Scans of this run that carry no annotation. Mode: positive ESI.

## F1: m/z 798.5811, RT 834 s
mz	798.5850	795.5359	687.4711	686.4611	575.3508	574.3304	358.9853	289.2215	122.0972	116.1096
intensity	100	5	15	26	7	17	12	9	11	8

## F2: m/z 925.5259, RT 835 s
mz	925.5273	646.2263	589.2110	588.2163	587.2150	556.1892	555.1905	543.2224	526.2183	525.2131
intensity	92	42	34	57	100	39	32	52	35	64

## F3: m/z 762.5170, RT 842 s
mz	665.4593	664.4532	663.4558	608.4058	607.3928	552.3451	551.3306	496.2696	495.2648	102.1295
intensity	12	68	100	16	22	17	39	17	53	12

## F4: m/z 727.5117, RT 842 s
mz	687.4459	686.4393	685.4366	665.4678	664.4534
intensity	11	48	100	4	5

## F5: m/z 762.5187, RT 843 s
mz	665.4645	664.4622	663.4553	607.3879	552.3339	551.3303	496.2706	495.2684	439.2027	100.0764
intensity	18	47	100	22	29	62	32	61	13	17

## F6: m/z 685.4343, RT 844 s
mz	685.4398	496.2734
intensity	100	1

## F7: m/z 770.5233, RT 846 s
mz	726.3611	725.3868	686.4472	663.4519	607.3829	537.4313	109.0824	108.0810
intensity	6	9	7	7	5	4	13	100

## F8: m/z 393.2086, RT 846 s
mz	393.2106	391.1954	391.1533
intensity	100	11	11

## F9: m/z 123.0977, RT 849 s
mz	123.0986	121.0898	120.0787	108.0735	107.0724	106.0643	105.0619	93.0215	92.0481
intensity	30	19	10	22	100	73	5	5	12

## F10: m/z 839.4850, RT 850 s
mz	839.4927	837.5577	837.4792	617.5162	584.2632	583.2515	581.2297	279.0839	176.1371	175.1206
intensity	100	12	27	9	16	41	12	11	12	10

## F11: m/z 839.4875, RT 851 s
mz	839.4938	637.3999	616.4026	613.4710	585.2566	584.2524	583.2510	301.2133	158.9598	141.0567
intensity	100	5	5	5	6	11	40	4	4	4

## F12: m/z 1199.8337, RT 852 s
mz	1199.8446	686.4711	686.4372	685.4304	663.4732	603.5238	540.3942	539.3890	538.3983	537.3942
intensity	16	12	16	20	6	5	9	13	39	100

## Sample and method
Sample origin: Cyanobacteria
Instrument: maXis
Preparation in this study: Crude extracts of field-collected cyanobacteria analysed by LC-MS/MS on a Bruker maXis instrument.
Method: maXis LC-MS/MS
Material: field-collected marine cyanobacteria crude extract
Project: Marine Cyanobacteria of Panamanian and Red Sea Origin
Accession: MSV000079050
